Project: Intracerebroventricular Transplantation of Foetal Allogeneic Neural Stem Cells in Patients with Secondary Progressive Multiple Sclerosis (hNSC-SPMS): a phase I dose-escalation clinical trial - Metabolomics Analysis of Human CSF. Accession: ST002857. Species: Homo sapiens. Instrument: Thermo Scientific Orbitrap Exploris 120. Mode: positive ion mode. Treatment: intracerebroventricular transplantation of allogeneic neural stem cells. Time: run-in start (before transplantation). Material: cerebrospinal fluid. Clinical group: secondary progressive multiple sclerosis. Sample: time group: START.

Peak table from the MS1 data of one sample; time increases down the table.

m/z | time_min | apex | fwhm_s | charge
463.1309 | 1.08 | 6.1e5 | 66 | -
223.0636 | 1.08 | 6.1e5 | 71 | -
373.0981 | 1.08 | 2.4e5 | 67 | -
299.0793 | 1.08 | 5.2e4 | 39 | -
173.9592 | 1.08 | 5.0e4 | 4 | -
173.9960 | 1.08 | 4.8e4 | 38 | -
255.2319 | 1.09 | 3.9e5 | 72 | -
87.5058 | 1.09 | 5.3e4 | 6 | -
129.0660 | 1.10 | 9.7e4 | 10 | -
171.1016 | 1.10 | 6.4e4 | 23 | -
119.0295 | 1.11 | 1.1e5 | 4 | -
209.9641 | 1.11 | 5.4e4 | 6 | -
296.0381 | 1.11 | 4.6e4 | 2 | -
189.9617 | 1.12 | 5.7e4 | 6 | -
204.0267 | 1.12 | 9.7e4 | 6 | -
194.0424 | 1.12 | 6.4e4 | 4 | -
232.9801 | 1.12 | 4.4e5 | 6 | -
115.0391 | 1.12 | 1.0e5 | 59 | -
217.9567 | 1.13 | 1.1e5 | 6 | -
98.0162 | 1.13 | 7.7e4 | 16 | -
159.9644 | 1.13 | 5.6e4 | 2 | -
255.1955 | 1.13 | 5.2e4 | 59 | -
93.0042 | 1.13 | 5.0e4 | 5 | -
116.0528 | 1.13 | 1.8e5 | 8 | -
204.9852 | 1.13 | 6.6e4 | 6 | -
173.9596 | 1.13 | 5.2e4 | 4 | -
206.9380 | 1.13 | 4.6e4 | 4 | -
90.5071 | 1.14 | 2.7e5 | 4 | -
185.0808 | 1.14 | 7.2e4 | 21 | -
78.9990 | 1.15 | 5.2e4 | 11 | -
227.2006 | 1.15 | 5.1e4 | 28 | -
110.5416 | 1.16 | 5.5e4 | 35 | -
374.0976 | 1.16 | 5.8e4 | 41 | -
257.2669 | 1.16 | 4.9e4 | 19 | -
73.5318 | 1.17 | 1.2e5 | 18 | -
101.0118 | 1.17 | 4.9e4 | 8 | -
464.1304 | 1.18 | 2.1e5 | 62 | -
267.2683 | 1.19 | 6.6e4 | 53 | -
113.0295 | 1.19 | 6.4e4 | 5 | -
197.1536 | 1.19 | 5.1e4 | 60 | -
102.5093 | 1.20 | 5.2e4 | 11 | -
369.3516 | 1.20 | 8.5e4 | 66 | -
119.0294 | 1.21 | 1.2e5 | 4 | -
155.0028 | 1.21 | 6.6e4 | 8 | -
345.9308 | 1.21 | 5.8e4 | 7 | -
101.0199 | 1.21 | 5.4e4 | 6 | -
87.5052 | 1.21 | 4.6e4 | 5 | -
327.2531 | 1.21 | 7.3e4 | 59 | -
122.0683 | 1.21 | 5.0e4 | 18 | -
167.0128 | 1.22 | 4.9e4 | 49 | -
224.0670 | 1.23 | 4.9e4 | 49 | -
745.1545 | 1.23 | 4.8e4 | 31 | -
171.1379 | 1.23 | 4.7e4 | 42 | -
234.9471 | 1.23 | 1.3e5 | 35 | -
119.0294 | 1.24 | 1.1e5 | 1 | -
100.0113 | 1.25 | 5.7e5 | 65 | -
98.0161 | 1.25 | 8.2e4 | 4 | -
171.1016 | 1.25 | 5.6e4 | 3 | -
113.0295 | 1.25 | 5.7e4 | 5 | -
157.9885 | 1.25 | 5.3e4 | 24 | -
508.1886 | 1.25 | 5.0e4 | 15 | -
211.1329 | 1.25 | 5.9e4 | 18 | -
313.2738 | 1.26 | 5.9e5 | 67 | -
119.0295 | 1.26 | 1.1e5 | 4 | -
100.5129 | 1.26 | 5.9e4 | 45 | -
215.1278 | 1.27 | 4.7e4 | 37 | -
112.5197 | 1.28 | 4.8e4 | 4 | -
456.1682 | 1.28 | 8.4e4 | 50 | -
87.5050 | 1.28 | 5.3e4 | 13 | -
81.5206 | 1.29 | 3.1e5 | 43 | -
90.5071 | 1.29 | 2.5e5 | 2 | -
175.0899 | 1.29 | 7.1e4 | 62 | -
95.0857 | 1.30 | 6.1e4 | 29 | -
595.1558 | 1.30 | 5.0e4 | 61 | -
158.0029 | 1.30 | 4.0e5 | 25 | -
237.2213 | 1.30 | 1.3e5 | 68 | 1
224.0632 | 1.30 | 1.1e5 | 61 | -
367.1500 | 1.30 | 1.0e5 | 9 | -
294.8628 | 1.30 | 5.1e4 | 21 | -
341.2687 | 1.31 | 9.5e4 | 59 | -
595.1375 | 1.31 | 7.6e4 | 40 | -
170.0812 | 1.31 | 5.3e4 | 30 | -
297.0825 | 1.31 | 3.4e5 | 62 | -
171.1016 | 1.31 | 6.8e4 | 7 | -
130.9665 | 1.32 | 2.2e5 | 40 | -
68.9935 | 1.32 | 5.5e5 | 22 | -
90.5071 | 1.32 | 2.9e5 | 2 | -
98.0161 | 1.33 | 7.7e4 | 4 | -
148.9770 | 1.33 | 2.2e5 | 40 | -
119.0294 | 1.33 | 1.0e5 | 3 | -
172.0184 | 1.34 | 9.2e4 | 32 | -
282.2792 | 1.34 | 6.9e4 | 65 | -
90.5070 | 1.34 | 2.6e5 | 3 | -
184.9855 | 1.34 | 2.3e5 | 37 | -
145.0352 | 1.34 | 5.8e4 | 41 | -
158.0029 | 1.34 | 3.9e5 | 25 | -
171.9591 | 1.34 | 1.0e5 | 62 | -
176.0134 | 1.34 | 9.9e4 | 35 | -
265.2526 | 1.35 | 1.0e5 | 53 | -
263.2370 | 1.35 | 7.9e4 | 58 | -
68.9934 | 1.36 | 4.5e5 | 1 | -
596.1377 | 1.36 | 5.0e4 | 35 | -
119.0294 | 1.37 | 1.1e5 | 1 | -
136.0618 | 1.37 | 1.1e5 | 67 | -
101.0198 | 1.37 | 4.7e4 | 20 | -
155.1067 | 1.37 | 1.1e5 | 59 | -
86.0064 | 1.37 | 8.9e4 | 7 | -
360.3190 | 1.37 | 7.7e4 | 56 | -
256.2352 | 1.37 | 7.3e4 | 57 | -
120.0237 | 1.37 | 6.9e4 | 38 | -
178.9907 | 1.37 | 5.0e4 | 31 | -
119.5231 | 1.37 | 4.9e4 | 3 | -
109.5155 | 1.37 | 4.7e4 | 3 | -
68.9935 | 1.38 | 5.1e5 | 6 | -
127.0755 | 1.38 | 8.4e4 | 58 | -
169.9603 | 1.39 | 1.4e5 | 57 | -
257.2475 | 1.39 | 8.6e4 | 33 | -
332.2877 | 1.39 | 2.5e5 | 62 | -
125.5356 | 1.39 | 5.7e4 | 24 | -
229.1798 | 1.39 | 5.0e4 | 42 | -
101.5090 | 1.40 | 1.1e5 | 24 | -
119.0295 | 1.40 | 1.0e5 | 3 | -
130.0080 | 1.40 | 9.2e4 | 33 | -
86.5057 | 1.40 | 5.7e4 | 22 | -
191.9780 | 1.40 | 5.6e4 | 35 | -
100.0140 | 1.40 | 1.4e5 | 29 | -
171.1015 | 1.40 | 5.4e4 | 2 | -
167.0554 | 1.41 | 1.5e5 | 53 | -
71.0290 | 1.41 | 6.4e4 | 22 | -
74.0601 | 1.41 | 5.1e4 | 4 | -
188.0005 | 1.41 | 1.1e5 | 59 | -
154.9669 | 1.41 | 8.3e4 | 49 | -
107.0199 | 1.42 | 2.0e5 | 24 | -
84.0809 | 1.42 | 1.0e5 | 13 | -
299.0618 | 1.42 | 9.5e4 | 56 | -
344.2149 | 1.42 | 9.4e4 | 66 | -
211.9406 | 1.42 | 7.4e4 | 48 | -
338.3418 | 1.42 | 4.7e4 | 55 | -
143.9590 | 1.42 | 5.7e4 | 43 | -
101.0116 | 1.42 | 5.4e4 | 5 | -
89.0109 | 1.43 | 6.4e4 | 33 | -
259.8942 | 1.43 | 5.7e4 | 35 | -
102.5092 | 1.43 | 4.6e4 | 1 | -
90.5076 | 1.43 | 1.9e5 | 1 | -
87.5056 | 1.43 | 5.9e4 | 12 | -
171.1015 | 1.44 | 5.1e4 | 3 | -
120.0809 | 1.45 | 5.3e5 | 13 | 1
167.0896 | 1.45 | 4.3e5 | 15 | 1
176.9719 | 1.45 | 3.4e5 | 42 | -
99.0443 | 1.45 | 1.5e5 | 56 | -
113.0295 | 1.45 | 6.2e4 | 11 | -
247.9433 | 1.45 | 5.0e4 | 29 | -
100.5101 | 1.46 | 7.3e5 | 60 | -
90.5071 | 1.47 | 2.9e5 | 7 | -
153.9485 | 1.47 | 2.2e5 | 57 | -
239.2369 | 1.47 | 1.4e5 | 53 | -
119.0295 | 1.47 | 1.3e5 | 6 | -
556.1734 | 1.47 | 5.6e4 | 59 | -
87.5057 | 1.47 | 5.4e4 | 4 | -
85.0285 | 1.47 | 4.9e4 | 19 | -
143.0396 | 1.48 | 1.0e5 | 35 | -
668.1775 | 1.48 | 7.3e4 | 3 | -
140.9618 | 1.48 | 7.3e4 | 56 | -
68.9935 | 1.48 | 5.7e5 | 1 | -
355.0699 | 1.48 | 1.1e5 | 67 | -
144.9569 | 1.49 | 6.3e4 | 40 | -
98.0162 | 1.49 | 9.3e4 | 10 | -
90.5070 | 1.50 | 2.7e5 | 2 | -
234.9566 | 1.50 | 9.7e4 | 16 | -
119.5280 | 1.50 | 8.2e4 | 4 | -
160.9725 | 1.50 | 7.3e4 | 23 | -
113.0295 | 1.50 | 7.1e4 | 3 | -
129.9790 | 1.51 | 7.3e4 | 4 | -
555.1764 | 1.51 | 7.2e4 | 59 | -
78.5001 | 1.51 | 6.1e4 | 4 | -
135.0805 | 1.51 | 5.7e4 | 31 | -
343.2116 | 1.52 | 3.6e5 | 83 | -
101.0599 | 1.52 | 1.1e5 | 54 | -
149.0449 | 1.52 | 9.5e4 | 55 | -
117.0548 | 1.52 | 1.1e5 | 53 | -
151.9497 | 1.52 | 3.3e5 | 55 | -
101.0110 | 1.52 | 4.7e4 | 8 | -
149.9528 | 1.53 | 5.8e5 | 56 | -
90.5071 | 1.53 | 2.8e5 | 2 | -
193.9300 | 1.53 | 1.4e5 | 46 | -
189.9798 | 1.53 | 1.2e5 | 38 | -
91.0277 | 1.53 | 6.3e4 | 17 | -
101.0963 | 1.53 | 1.8e5 | 49 | -
87.5048 | 1.53 | 5.5e4 | 5 | -
100.0759 | 1.54 | 4.0e5 | 38 | -
186.9809 | 1.54 | 1.1e5 | 59 | -
148.0185 | 1.54 | 6.2e4 | 24 | -
111.5302 | 1.54 | 6.1e4 | 7 | -
183.9856 | 1.55 | 1.0e5 | 45 | -
153.1274 | 1.55 | 5.1e4 | 60 | -
465.1271 | 1.55 | 1.4e5 | 59 | -
97.9689 | 1.55 | 6.3e4 | 26 | -
171.9930 | 1.56 | 3.1e5 | 43 | -
155.9743 | 1.56 | 2.0e5 | 55 | -
162.9981 | 1.56 | 5.2e4 | 34 | -
